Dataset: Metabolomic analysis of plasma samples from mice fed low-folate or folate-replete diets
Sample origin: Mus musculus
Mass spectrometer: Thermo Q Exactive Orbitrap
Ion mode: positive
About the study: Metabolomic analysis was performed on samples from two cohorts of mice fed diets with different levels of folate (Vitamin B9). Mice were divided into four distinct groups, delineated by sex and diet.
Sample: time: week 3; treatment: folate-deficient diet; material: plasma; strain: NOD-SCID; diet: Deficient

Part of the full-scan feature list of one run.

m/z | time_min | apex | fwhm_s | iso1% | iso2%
405.199 | 10.52 | 2.5e5 | 38 | - | -
262.151 | 10.52 | 1.8e5 | 11 | - | -
261.121 | 10.52 | 1.3e5 | 21 | - | -
125.107 | 10.52 | 1.1e5 | 29 | - | -
159.113 | 10.52 | 1.1e5 | 17 | - | -
970.253 | 10.54 | 2.0e5 | 6 | - | -
652.301 | 10.54 | 1.9e5 | 7 | - | -
391.960 | 10.54 | 1.5e5 | 33 | - | -
781.811 | 10.56 | 1.1e5 | 7 | - | -
136.076 | 10.56 | 9.7e4 | 15 | - | -
120.081 | 10.56 | 9.1e4 | 8 | - | -
314.123 | 10.58 | 4.9e5 | 12 | - | -
365.207 | 10.58 | 2.3e5 | 242 | - | -
255.064 | 10.58 | 1.8e5 | 10 | - | -
273.144 | 10.58 | 1.7e5 | 13 | - | -
369.351 | 10.58 | 1.1e5 | 19 | - | -
199.169 | 10.58 | 9.9e4 | 5 | - | -
173.117 | 10.58 | 8.6e4 | 19 | - | -
291.155 | 10.60 | 8.9e5 | 13 | 15 | -
236.073 | 10.60 | 3.0e5 | 34 | - | -
331.147 | 10.60 | 2.8e5 | 12 | - | -
317.180 | 10.60 | 1.9e5 | 12 | - | -
968.917 | 10.60 | 1.4e5 | 18 | - | -
289.162 | 10.60 | 1.3e5 | 7 | - | -
105.954 | 10.60 | 1.2e5 | 45 | - | -
525.211 | 10.60 | 1.2e5 | 5 | - | -
681.812 | 10.60 | 1.1e5 | 12 | - | -
681.994 | 10.60 | 1.1e5 | 8 | - | -
653.562 | 10.60 | 8.5e4 | 8 | - | -
284.121 | 10.62 | 4.3e5 | 11 | - | -
284.995 | 10.62 | 4.2e5 | 12 | - | -
257.074 | 10.62 | 2.8e5 | 10 | - | -
970.811 | 10.62 | 2.4e5 | 4 | - | -
247.129 | 10.62 | 1.9e5 | 12 | - | -
873.328 | 10.62 | 1.7e5 | 18 | - | -
217.082 | 10.62 | 1.3e5 | 7 | - | -
790.620 | 10.62 | 1.3e5 | 12 | - | -
188.071 | 10.62 | 1.1e5 | 13 | - | -
80.049 | 10.62 | 9.2e4 | 32 | - | -
248.042 | 10.64 | 3.1e5 | 13 | - | -
151.983 | 10.64 | 2.7e5 | 13 | - | -
273.023 | 10.64 | 2.0e5 | 9 | - | -
164.008 | 10.64 | 2.0e5 | 9 | - | -
155.991 | 10.64 | 1.7e5 | 11 | - | -
969.030 | 10.64 | 1.3e5 | 20 | - | -
306.977 | 10.64 | 1.3e5 | 10 | - | -
270.024 | 10.64 | 1.2e5 | 7 | - | -
751.395 | 10.64 | 1.2e5 | 9 | - | -
126.074 | 10.64 | 1.0e5 | 20 | - | -
81.045 | 10.64 | 9.6e4 | 12 | - | -
245.038 | 10.66 | 9.2e5 | 13 | - | -
278.987 | 10.66 | 8.4e5 | 12 | - | -
353.191 | 10.66 | 5.9e5 | 11 | - | -
287.001 | 10.66 | 4.5e5 | 11 | - | -
231.098 | 10.66 | 4.2e5 | 13 | - | -
383.217 | 10.66 | 4.0e5 | 520 | - | -
142.026 | 10.66 | 3.4e5 | 14 | - | -
267.020 | 10.66 | 3.3e5 | 12 | - | -
252.049 | 10.66 | 2.2e5 | 34 | - | -
293.009 | 10.66 | 2.1e5 | 11 | - | -
280.983 | 10.66 | 1.5e5 | 7 | - | -
277.139 | 10.66 | 1.5e5 | 14 | - | -
74.024 | 10.66 | 1.1e5 | 8 | - | -
185.990 | 10.66 | 1.0e5 | 9 | - | -
836.607 | 10.68 | 1.4e5 | 18 | - | -
261.155 | 10.68 | 1.3e5 | 7 | - | -
212.974 | 10.68 | 1.2e5 | 8 | - | -
126.091 | 10.68 | 8.9e4 | 15 | - | -
190.993 | 10.70 | 8.2e5 | 9 | - | -
298.137 | 10.70 | 5.8e5 | 7 | - | -
233.161 | 10.70 | 2.3e5 | 21 | - | -
212.109 | 10.70 | 2.1e5 | 52 | - | -
257.149 | 10.70 | 2.1e5 | 144 | - | -
683.177 | 10.70 | 1.8e5 | 13 | - | -
253.008 | 10.70 | 1.6e5 | 17 | - | -
231.124 | 10.70 | 1.2e5 | 38 | - | -
84.081 | 10.70 | 1.1e5 | 7 | - | -
232.140 | 10.72 | 9.1e5 | 14 | - | -
232.165 | 10.72 | 5.5e5 | 12 | - | -
147.113 | 10.72 | 4.3e5 | 9 | - | -
968.473 | 10.72 | 1.7e5 | 30 | - | -
233.150 | 10.72 | 1.7e5 | 7 | - | -
219.134 | 10.74 | 5.3e5 | 7 | - | -
212.178 | 10.74 | 2.3e5 | 51 | - | -
212.080 | 10.74 | 1.8e5 | 18 | - | -
217.107 | 10.74 | 1.2e5 | 42 | - | -
744.532 | 10.74 | 1.1e5 | 7 | - | -
308.091 | 10.76 | 5.0e5 | 19 | - | -
213.123 | 10.76 | 1.5e5 | 8 | - | -
873.831 | 10.76 | 1.5e5 | 11 | - | -
243.097 | 10.76 | 1.3e5 | 9 | - | -
787.663 | 10.76 | 1.1e5 | 8 | - | -
834.599 | 10.78 | 4.7e5 | 79 | - | -
438.171 | 10.78 | 4.1e5 | 7 | - | -
221.077 | 10.78 | 3.2e5 | 7 | - | -
133.061 | 10.78 | 2.6e5 | 8 | - | -
205.086 | 10.78 | 9.7e4 | 24 | - | -
744.584 | 10.80 | 2.8e5 | 7 | - | -
715.753 | 10.80 | 1.5e5 | 14 | - | -
212.112 | 10.80 | 1.0e5 | 15 | - | -
